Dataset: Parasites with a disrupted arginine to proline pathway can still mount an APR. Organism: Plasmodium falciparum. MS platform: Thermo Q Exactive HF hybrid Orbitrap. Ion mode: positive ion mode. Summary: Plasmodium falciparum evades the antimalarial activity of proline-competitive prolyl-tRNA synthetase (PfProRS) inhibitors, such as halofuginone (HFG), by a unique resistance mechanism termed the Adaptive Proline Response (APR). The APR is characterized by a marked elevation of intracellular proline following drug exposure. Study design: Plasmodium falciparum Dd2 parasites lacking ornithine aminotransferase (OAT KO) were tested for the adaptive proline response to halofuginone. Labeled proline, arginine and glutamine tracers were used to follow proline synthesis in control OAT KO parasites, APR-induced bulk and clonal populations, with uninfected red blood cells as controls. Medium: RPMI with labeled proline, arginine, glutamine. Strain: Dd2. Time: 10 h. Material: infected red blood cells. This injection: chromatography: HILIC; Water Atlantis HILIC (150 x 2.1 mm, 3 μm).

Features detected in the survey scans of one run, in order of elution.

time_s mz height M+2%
28 158.027 1.8e6 -
28 197.173 5.3e5 -
29 118.065 6.3e5 -
29 100.112 9.8e5 -
29 77.038 8.1e5 -
29 199.188 6.5e5 -
29 169.170 4.5e5 -
29 130.159 4.0e5 -
29 231.116 1.9e6 -
29 163.133 1.3e6 -
29 118.123 1.3e6 -
29 215.089 6.1e5 -
29 194.154 5.9e5 -
29 212.074 5.8e5 17
29 171.149 5.7e5 -
30 171.185 8.2e5 -
30 279.093 8.0e5 -
30 173.201 7.7e5 -
31 146.154 4.6e5 -
31 163.133 1.3e6 -
31 169.170 7.6e5 -
32 195.087 6.7e5 -
32 144.982 1.7e6 -
32 146.980 8.4e5 -
33 128.143 2.2e6 -
33 171.185 1.9e6 -
33 118.123 1.6e6 -
33 144.982 1.3e6 -
33 173.201 1.0e6 -
33 145.170 8.8e5 -
33 169.170 7.1e5 -
33 202.236 6.9e5 -
33 146.154 6.8e5 -
33 146.980 5.6e5 -
33 100.075 3.4e6 -
33 100.112 1.3e6 6
34 100.112 1.2e6 -
34 173.201 8.7e5 -
34 103.131 2.6e6 -
34 128.143 2.1e6 -
34 118.123 1.6e6 -
35 144.982 9.5e5 -
35 141.000 6.0e5 -
35 216.085 8.2e5 -
36 100.075 3.1e6 -
36 128.143 1.9e6 -
36 195.087 7.1e5 -
37 118.123 1.4e6 -
37 158.027 1.3e6 -
38 128.143 1.7e6 -
38 216.085 7.7e5 -
39 118.123 1.3e6 -
39 195.087 7.5e5 -
39 146.154 5.1e5 -
39 158.027 1.1e6 -
40 163.133 8.8e5 -
40 118.123 1.3e6 -
41 169.170 3.9e5 -
41 145.170 6.9e5 -
42 158.027 1.1e6 -
42 100.112 8.4e5 -
42 163.133 7.7e5 -
42 199.188 5.8e5 -
42 141.000 4.7e5 -
43 128.143 1.0e6 -
43 195.087 7.5e5 -
43 173.201 5.2e5 -
44 145.170 6.8e5 -
44 194.154 4.3e5 -
44 128.143 9.1e5 -
45 158.027 1.1e6 -
45 141.000 4.5e5 -
45 118.065 5.4e5 -
45 158.027 1.1e6 -
46 100.075 3.3e6 -
46 100.112 8.2e5 -
46 195.087 7.9e5 -
46 145.170 6.2e5 -
47 118.123 1.0e6 -
47 103.955 8.3e5 -
47 118.065 5.3e5 -
48 128.143 9.2e5 -
48 158.027 1.1e6 -
48 199.188 5.2e5 -
49 118.123 1.0e6 -
49 100.075 2.8e6 -
50 195.087 8.3e5 -
50 128.143 9.8e5 -
50 100.112 7.7e5 -
50 145.170 5.4e5 -
51 75.100 1.0e6 -
51 141.000 3.8e5 -
51 163.133 7.5e5 -
51 195.087 8.9e5 -
52 141.000 4.0e5 -
53 158.027 1.1e6 -
54 128.143 8.8e5 -
54 145.170 5.0e5 -
54 171.185 7.3e5 -
54 100.112 6.8e5 -
55 158.027 1.3e6 -
55 141.000 5.1e5 -
55 216.085 8.0e5 -
55 118.065 5.3e5 -
55 100.075 3.1e6 -
55 118.123 7.9e5 -
57 100.075 3.3e6 -
57 195.087 9.4e5 -
57 128.143 8.1e5 -
58 195.087 9.7e5 -
58 118.123 7.6e5 -
58 100.075 3.0e6 -
58 128.143 7.8e5 -
58 145.170 4.3e5 -
59 125.090 7.5e5 -
59 100.112 6.2e5 -
59 195.087 1.0e6 -
59 141.000 4.1e5 -
60 128.143 7.7e5 -
61 145.170 3.9e5 -
61 141.000 3.8e5 -
61 158.027 1.1e6 -
61 216.085 7.3e5 -
61 163.133 6.5e5 -
62 100.075 3.1e6 -
62 195.087 1.0e6 -
62 186.221 1.0e6 -
62 128.143 7.3e5 -
62 171.185 7.0e5 -
62 118.123 6.9e5 -
62 141.000 3.9e5 -
63 128.143 8.1e5 -
65 100.075 3.2e6 -
65 118.123 5.9e5 -
65 195.087 1.1e6 -
65 163.133 6.5e5 -
65 125.090 9.7e5 -
66 100.112 5.7e5 -
66 118.065 5.4e5 -
66 141.000 4.4e5 -
67 171.185 7.5e5 -
67 195.087 1.1e6 -
67 125.090 9.5e5 -
67 128.143 7.8e5 -
67 163.133 6.7e5 -
68 272.969 7.2e5 -
68 341.102 4.2e5 -
68 128.143 7.6e5 -
69 118.123 5.0e5 -
69 141.000 4.4e5 -
69 195.088 1.0e6 -
69 128.143 7.2e5 -
69 250.987 2.2e6 -
69 163.133 6.4e5 -
69 269.034 5.5e5 -
69 75.100 4.4e5 -
70 158.027 1.2e6 -
70 128.143 7.8e5 -
71 171.185 7.0e5 -
71 100.075 3.2e6 -
71 195.087 1.1e6 -
72 194.154 4.2e5 -
72 195.088 1.1e6 -
72 118.065 5.2e5 -
72 158.027 1.2e6 -
73 355.062 3.2e6 4
73 186.221 9.9e5 -
73 128.143 8.0e5 -
73 100.112 4.7e5 -
73 100.076 3.2e6 -
74 171.185 6.8e5 -
74 171.149 4.0e5 -
74 100.075 3.4e6 -
75 100.075 3.1e6 -
75 158.027 1.2e6 -
75 216.085 7.3e5 -
75 199.189 6.4e5 -
75 118.065 5.7e5 -
75 141.000 4.8e5 -
76 195.087 1.1e6 -
76 118.065 5.3e5 -
76 141.000 4.2e5 -
77 128.143 7.1e5 -
77 163.133 7.0e5 -
77 103.131 6.5e5 -
78 195.087 1.2e6 -
78 125.090 1.2e6 -
79 128.143 6.3e5 -
79 171.185 5.7e5 -
80 118.065 4.9e5 -
81 103.131 5.9e5 -
81 171.149 4.0e5 -
81 100.075 3.0e6 -
81 141.000 4.2e5 -
82 171.185 4.8e5 -
82 216.085 7.6e5 -
82 197.173 4.3e5 -
82 141.000 4.1e5 -
83 74.096 3.5e6 -
83 158.027 1.2e6 -
83 128.143 5.0e5 -
84 100.075 3.5e6 -
84 186.221 1.1e6 -
84 194.154 4.1e5 -
84 74.096 3.6e6 -
84 265.003 2.8e6 -
84 171.149 4.0e5 -
85 125.090 1.4e6 -
85 195.088 1.4e6 -
85 186.221 1.1e6 -
85 100.075 3.6e6 -
85 74.096 3.4e6 -
85 153.077 4.5e5 -
86 194.154 4.6e5 -
86 171.149 4.3e5 -
86 74.096 3.3e6 -
86 195.087 1.3e6 -
86 199.188 7.7e5 -
86 163.133 7.5e5 -
87 125.090 1.4e6 -
87 118.065 5.6e5 -
87 153.077 4.5e5 -
88 153.077 4.5e5 -
89 171.149 4.2e5 -
90 158.027 1.1e6 -
91 163.133 6.5e5 -
91 74.096 2.1e6 -
91 199.189 6.2e5 -
92 125.090 1.6e6 -
92 163.133 7.2e5 -
92 118.065 5.6e5 -
92 153.077 4.7e5 -
92 141.000 4.7e5 -
92 171.149 4.5e5 -
92 74.096 2.4e6 -
92 158.027 1.3e6 -
93 195.087 1.4e6 -
94 195.087 1.1e6 -
94 158.027 1.2e6 -
96 194.154 3.8e5 -
97 125.090 1.5e6 -
97 74.096 1.4e6 -
97 195.088 8.5e5 -
97 141.000 4.0e5 -
98 201.232 5.0e5 -
99 194.154 3.9e5 -
99 125.090 1.3e6 -
99 186.221 9.0e5 -
101 640.588 7.7e5 -
101 684.201 4.1e5 41
101 688.587 4.0e5 -
101 610.182 6.4e5 -
101 201.232 4.3e5 -
102 638.571 3.7e6 2
102 339.288 3.0e6 -
102 634.539 2.8e6 -
102 660.555 2.2e6 -
102 658.539 1.4e6 -
102 612.555 1.3e6 7
102 610.539 1.1e6 -
102 686.570 1.1e6 -
102 662.571 1.0e6 -
102 313.273 9.6e5 -
102 632.523 9.5e5 -
102 684.554 6.7e5 20
102 337.273 6.4e5 -
102 341.304 5.2e5 -
102 656.523 4.4e5 -
102 641.590 3.9e5 -
102 608.524 3.9e5 -
102 663.452 1.1e6 11
102 149.023 8.5e5 -
102 536.165 5.4e5 26
103 149.023 2.1e6 -
104 399.346 4.0e5 21
104 149.023 2.9e6 -
104 371.315 1.7e6 2
104 682.361 1.1e6 10
104 447.346 9.7e5 5
104 419.315 8.8e5 -
104 463.331 8.1e5 7
104 409.182 6.8e5 17
104 363.252 5.1e5 -
106 383.330 1.6e6 4
106 421.284 8.7e5 -
106 171.138 9.2e5 -
106 403.232 6.7e5 -
107 149.023 2.9e6 -
107 172.115 1.7e6 4
107 528.425 1.7e6 4
107 251.046 8.2e5 -
107 526.410 6.4e5 -
107 530.441 5.9e5 -
107 91.054 4.7e5 -
107 621.309 4.5e5 -
107 425.304 4.2e5 -
108 502.409 1.1e6 5
108 313.143 9.7e5 -
108 279.158 5.5e5 -
108 163.075 2.3e6 -
109 343.153 7.9e5 -
109 116.053 7.1e5 -
109 713.654 4.5e5 -
109 531.407 2.0e6 5
109 546.284 8.2e5 -
110 325.236 1.5e6 -
110 512.300 1.3e6 6
110 307.226 9.9e5 -
110 149.059 5.6e5 -
110 157.122 5.5e5 -
110 478.315 3.9e5 -
110 447.382 1.5e6 6
110 313.236 6.8e5 -
110 229.143 5.1e5 -
110 683.606 4.6e5 -
110 707.604 4.9e5 -
111 657.591 1.8e6 11
111 730.680 4.8e5 17
111 149.096 1.1e6 -
112 638.571 1.3e6 -
112 612.555 9.2e5 -
112 610.539 5.0e5 -
112 250.987 1.9e6 -
112 223.988 1.2e6 -
112 270.278 1.1e6 -
112 376.258 7.1e5 -
112 421.316 6.6e5 -
112 393.285 1.9e6 -
112 203.091 5.4e5 -
112 729.649 4.2e5 -
114 277.127 1.4e6 -
114 449.148 6.4e5 -
114 157.049 5.4e5 -
114 723.599 7.4e5 -
114 699.602 4.5e5 -
114 77.956 9.9e5 -
115 98.984 8.0e5 -
115 211.109 4.8e5 -
115 650.644 1.0e6 12
115 746.675 8.5e5 16
115 77.957 6.7e5 -
115 646.612 3.5e6 -
115 267.171 2.9e6 -
115 630.617 2.8e6 5
115 628.601 1.3e6 -
115 78.067 5.4e5 -
116 77.956 1.1e6 -
116 156.138 9.7e5 -
116 620.596 8.5e5 -
116 174.149 8.3e5 -
116 622.612 8.3e5 9
117 178.086 4.1e5 -
117 401.340 4.6e5 -
117 641.259 9.4e5 -
117 119.085 8.1e5 -
118 566.549 7.8e5 -
118 115.075 5.7e5 -
118 119.085 2.5e6 -
118 135.080 1.4e6 -
118 568.565 7.6e5 -
118 493.217 3.9e5 -
119 135.080 3.6e6 -
119 120.089 9.7e5 -
119 520.508 2.3e6 6
119 536.503 4.7e5 -
119 107.085 1.3e6 -
119 540.535 6.7e5 -
119 163.133 6.5e5 -
119 239.127 4.8e5 -
119 100.075 3.3e6 -
119 118.065 8.7e5 -
119 637.622 8.2e5 12
119 163.075 7.3e5 -
120 91.054 1.4e6 -
120 133.064 7.9e5 -
120 397.200 1.9e6 -
120 103.801 1.1e6 -
120 103.802 1.0e6 -
120 108.058 6.4e5 -
120 488.299 6.1e5 -
120 108.059 5.6e5 -
120 295.117 1.9e6 -
120 370.294 6.8e5 -
120 388.195 6.9e5 -
120 136.021 6.5e5 -
121 158.027 1.5e6 -
121 387.192 3.6e6 -
121 244.190 2.4e6 -
121 208.169 9.4e5 -
121 91.054 8.1e5 -
121 209.153 6.7e5 -
122 247.226 8.1e5 -
122 217.107 4.5e5 -
122 420.346 4.4e5 -
122 94.065 4.4e5 -
122 191.143 4.0e5 -
122 74.096 8.8e5 -
123 194.154 4.7e5 -
123 269.128 1.0e6 -
123 102.128 1.5e6 -
